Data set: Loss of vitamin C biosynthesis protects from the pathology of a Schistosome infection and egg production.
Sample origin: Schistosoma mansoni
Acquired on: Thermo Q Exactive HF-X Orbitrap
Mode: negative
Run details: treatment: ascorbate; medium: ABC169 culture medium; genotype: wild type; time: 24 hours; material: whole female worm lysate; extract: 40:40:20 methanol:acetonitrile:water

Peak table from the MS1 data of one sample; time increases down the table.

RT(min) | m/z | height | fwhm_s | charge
9.09 | 138.980 | 3.1e5 | 9 | -
9.09 | 314.880 | 2.1e5 | 16 | -
9.09 | 292.924 | 2.0e5 | 9 | -
9.09 | 334.975 | 1.7e5 | 8 | -
9.09 | 156.067 | 1.0e5 | 57 | -
9.11 | 176.936 | 1.7e6 | 8 | -
9.11 | 254.913 | 1.0e6 | 13 | -
9.11 | 73.029 | 5.0e5 | 39 | -
9.11 | 236.903 | 3.7e5 | 15 | -
9.11 | 334.880 | 3.2e5 | 7 | -
9.11 | 314.906 | 2.8e5 | 10 | -
9.11 | 232.903 | 2.4e5 | 10 | -
9.11 | 196.895 | 1.8e5 | 11 | -
9.11 | 198.918 | 1.8e5 | 9 | -
9.11 | 350.935 | 1.7e5 | 8 | -
9.11 | 202.072 | 1.4e5 | 26 | -
9.11 | 190.018 | 1.2e5 | 26 | -
9.11 | 336.888 | 1.1e5 | 18 | -
9.11 | 387.010 | 1.0e5 | 11 | -
9.11 | 165.067 | 9.6e4 | 41 | -
9.13 | 96.988 | 5.8e5 | 10 | -
9.13 | 96.952 | 4.9e5 | 15 | -
9.13 | 322.045 | 4.9e5 | 10 | 1
9.13 | 165.059 | 4.0e5 | 8 | -
9.13 | 96.968 | 4.0e5 | 7 | -
9.13 | 426.005 | 3.4e5 | 14 | -
9.13 | 289.115 | 3.3e5 | 10 | -
9.13 | 489.042 | 3.2e5 | 9 | -
9.13 | 426.009 | 3.1e5 | 11 | -
9.13 | 426.189 | 2.6e5 | 9 | -
9.13 | 106.507 | 1.1e5 | 11 | -
9.13 | 399.046 | 1.0e5 | 8 | -
9.13 | 213.150 | 1.0e5 | 36 | -
9.13 | 297.153 | 9.7e4 | 28 | -
9.13 | 96.978 | 9.6e4 | 7 | -
9.15 | 545.981 | 6.5e5 | 13 | 1
9.15 | 427.019 | 4.7e5 | 13 | -
9.15 | 463.978 | 4.3e5 | 11 | -
9.15 | 523.999 | 4.2e5 | 9 | -
9.15 | 853.053 | 3.1e5 | 8 | 1
9.15 | 213.035 | 2.7e5 | 26 | -
9.15 | 408.012 | 2.6e5 | 10 | -
9.15 | 371.019 | 2.4e5 | 8 | -
9.15 | 225.413 | 1.8e5 | 23 | -
9.15 | 158.926 | 1.4e5 | 11 | -
9.17 | 347.040 | 1.5e6 | 11 | 1
9.17 | 508.013 | 5.3e5 | 14 | 1
9.17 | 643.959 | 1.5e5 | 9 | -
9.17 | 686.052 | 1.4e5 | 9 | -
9.17 | 416.966 | 1.4e5 | 13 | -
9.17 | 445.017 | 1.4e5 | 8 | -
9.17 | 545.969 | 1.1e5 | 13 | -
9.19 | 115.004 | 2.0e6 | 6 | -
9.19 | 448.004 | 1.0e6 | 13 | 1
9.19 | 175.025 | 9.4e5 | 8 | -
9.19 | 357.000 | 6.6e5 | 15 | -
9.19 | 181.014 | 2.9e5 | 16 | -
9.19 | 561.955 | 2.2e5 | 11 | -
9.19 | 519.052 | 2.2e5 | 14 | -
9.19 | 167.002 | 2.1e5 | 6 | -
9.19 | 360.117 | 1.2e5 | 9 | -
9.19 | 394.932 | 1.2e5 | 10 | -
9.19 | 583.937 | 1.1e5 | 29 | -
9.19 | 875.034 | 1.1e5 | 6 | -
9.21 | 504.000 | 3.7e5 | 9 | -
9.21 | 567.963 | 1.9e5 | 11 | -
9.21 | 401.030 | 1.2e5 | 7 | -
9.21 | 529.995 | 1.1e5 | 11 | -
9.23 | 316.954 | 4.7e5 | 11 | -
9.23 | 160.025 | 1.4e5 | 11 | -
9.23 | 708.034 | 1.4e5 | 9 | -
9.25 | 259.027 | 1.6e5 | 14 | -
9.25 | 285.271 | 1.4e5 | 15 | -
9.25 | 179.035 | 1.2e5 | 10 | -
9.25 | 958.997 | 1.0e5 | 22 | -
9.26 | 101.061 | 2.0e6 | 5 | -
9.26 | 252.924 | 2.6e5 | 20 | -
9.26 | 89.044 | 1.2e5 | 24 | -
9.28 | 179.056 | 2.8e6 | 18 | -
9.28 | 164.979 | 4.2e5 | 16 | -
9.28 | 165.015 | 4.1e5 | 14 | -
9.28 | 378.982 | 2.4e5 | 26 | -
9.28 | 166.015 | 1.3e5 | 16 | -
9.28 | 210.029 | 9.4e4 | 8 | -
9.30 | 165.023 | 4.1e5 | 14 | -
9.30 | 210.008 | 2.1e5 | 13 | -
9.30 | 121.005 | 1.7e5 | 49 | -
9.30 | 298.932 | 1.3e5 | 15 | -
9.30 | 95.025 | 1.2e5 | 15 | -
9.32 | 101.061 | 2.1e6 | 8 | -
9.32 | 87.045 | 5.7e5 | 225 | -
9.32 | 165.058 | 4.2e5 | 9 | -
9.32 | 255.230 | 1.9e5 | 42 | -
9.32 | 283.261 | 1.1e5 | 15 | -
9.32 | 255.308 | 1.1e5 | 72 | -
9.34 | 179.014 | 3.8e5 | 8 | -
9.34 | 234.914 | 2.4e5 | 28 | -
9.36 | 289.033 | 2.5e6 | 10 | 1
9.38 | 101.024 | 2.1e6 | 16 | -
9.38 | 425.081 | 7.8e5 | 17 | 1
9.38 | 319.044 | 3.4e5 | 14 | -
9.40 | 103.004 | 8.0e5 | 8 | -
9.40 | 208.935 | 2.3e5 | 10 | -
9.40 | 255.238 | 2.3e5 | 31 | -
9.40 | 125.900 | 1.7e5 | 44 | -
9.40 | 372.142 | 1.0e5 | 12 | -
9.42 | 236.988 | 2.2e6 | 15 | -
9.42 | 179.014 | 4.1e5 | 5 | -
9.42 | 343.090 | 1.2e5 | 8 | -
9.42 | 165.006 | 9.9e4 | 34 | -
9.44 | 165.059 | 5.3e5 | 15 | 1
9.44 | 368.059 | 4.6e5 | 16 | -
9.44 | 443.153 | 1.2e5 | 28 | -
9.44 | 255.225 | 1.1e5 | 7 | -
9.44 | 614.242 | 1.0e5 | 8 | -
9.48 | 128.036 | 2.4e6 | 5 | -
9.48 | 360.142 | 1.0e5 | 20 | -
9.49 | 165.015 | 3.9e5 | 39 | -
9.51 | 179.014 | 5.2e5 | 16 | -
9.51 | 275.022 | 4.7e5 | 6 | -
9.51 | 392.943 | 2.9e5 | 10 | 1
9.51 | 315.965 | 2.6e5 | 9 | 1
9.51 | 237.988 | 2.4e5 | 12 | -
9.51 | 316.962 | 1.8e5 | 10 | -
9.51 | 198.954 | 1.6e5 | 28 | -
9.51 | 161.006 | 9.4e4 | 8 | -
9.53 | 94.981 | 2.8e6 | 9 | -
9.53 | 314.966 | 2.7e6 | 12 | -
9.53 | 114.056 | 2.6e6 | 8 | -
9.53 | 135.971 | 1.5e6 | 13 | -
9.53 | 235.992 | 1.2e6 | 12 | -
9.53 | 313.969 | 6.1e5 | 12 | -
9.53 | 165.060 | 4.8e5 | 13 | -
9.53 | 71.014 | 3.7e5 | 9 | -
9.53 | 165.023 | 3.3e5 | 46 | -
9.53 | 302.065 | 2.2e5 | 12 | -
9.53 | 167.002 | 2.0e5 | 9 | -
9.53 | 72.993 | 1.6e5 | 18 | -
9.53 | 109.041 | 1.3e5 | 92 | -
9.53 | 274.025 | 1.2e5 | 5 | -
9.53 | 328.059 | 1.1e5 | 20 | -
9.53 | 154.996 | 9.4e4 | 6 | -
9.55 | 101.024 | 1.5e6 | 11 | -
9.55 | 164.980 | 5.6e5 | 52 | -
9.55 | 133.042 | 3.7e5 | 13 | -
9.55 | 133.018 | 2.7e5 | 10 | -
9.57 | 165.008 | 1.2e5 | 15 | -
9.57 | 165.026 | 9.9e4 | 28 | -
9.59 | 208.935 | 1.9e5 | 13 | -
9.59 | 194.997 | 1.0e5 | 21 | -
9.59 | 141.019 | 9.6e4 | 11 | -
9.61 | 384.033 | 1.7e5 | 14 | -
9.61 | 582.252 | 1.4e5 | 14 | -
9.61 | 129.092 | 1.3e5 | 90 | -
9.61 | 185.155 | 1.2e5 | 21 | -
9.61 | 406.902 | 1.0e5 | 34 | -
9.63 | 535.037 | 8.7e5 | 11 | 1
9.63 | 587.030 | 1.9e5 | 13 | -
9.63 | 138.020 | 1.3e5 | 169 | -
9.63 | 311.002 | 1.0e5 | 10 | -
9.65 | 199.969 | 2.6e6 | 10 | 1
9.65 | 114.056 | 2.3e6 | 14 | -
9.65 | 536.113 | 9.2e5 | 10 | 1
9.65 | 519.052 | 5.4e5 | 7 | 1
9.65 | 182.997 | 3.7e5 | 14 | -
9.65 | 210.008 | 2.9e5 | 9 | -
9.65 | 341.026 | 2.8e5 | 11 | -
9.65 | 414.977 | 1.7e5 | 12 | -
9.65 | 541.034 | 1.5e5 | 7 | -
9.65 | 160.962 | 1.5e5 | 10 | -
9.65 | 354.044 | 1.5e5 | 16 | -
9.65 | 557.008 | 1.1e5 | 7 | -
9.67 | 199.001 | 3.0e5 | 9 | -
9.67 | 300.979 | 1.9e5 | 9 | -
9.69 | 337.000 | 6.6e5 | 9 | -
9.71 | 165.024 | 2.8e5 | 9 | -
9.71 | 173.082 | 9.6e4 | 23 | -
9.72 | 480.982 | 1.0e5 | 14 | -
9.76 | 101.061 | 2.2e6 | 23 | -
9.76 | 213.035 | 5.0e5 | 14 | -
9.76 | 165.059 | 4.3e5 | 11 | -
9.76 | 165.015 | 2.5e5 | 25 | -
9.76 | 252.925 | 1.1e5 | 21 | -
9.78 | 139.043 | 2.6e6 | 16 | -
9.78 | 135.030 | 1.5e6 | 17 | 1
9.78 | 207.015 | 2.9e5 | 15 | -
9.78 | 275.089 | 1.7e5 | 8 | -
9.78 | 348.105 | 1.2e5 | 15 | -
9.78 | 317.009 | 1.1e5 | 9 | -
9.78 | 394.986 | 1.1e5 | 9 | -
9.80 | 182.997 | 3.0e5 | 7 | -
9.80 | 138.040 | 9.8e4 | 26 | -
9.82 | 96.970 | 2.9e6 | 5 | -
9.82 | 245.996 | 4.9e5 | 9 | -
9.82 | 152.986 | 3.9e5 | 8 | -
9.84 | 549.952 | 2.5e5 | 23 | -
9.84 | 535.950 | 1.8e5 | 11 | -
9.86 | 647.917 | 1.4e5 | 22 | -
9.88 | 201.026 | 1.9e6 | 13 | -
9.88 | 318.094 | 1.8e5 | 23 | -
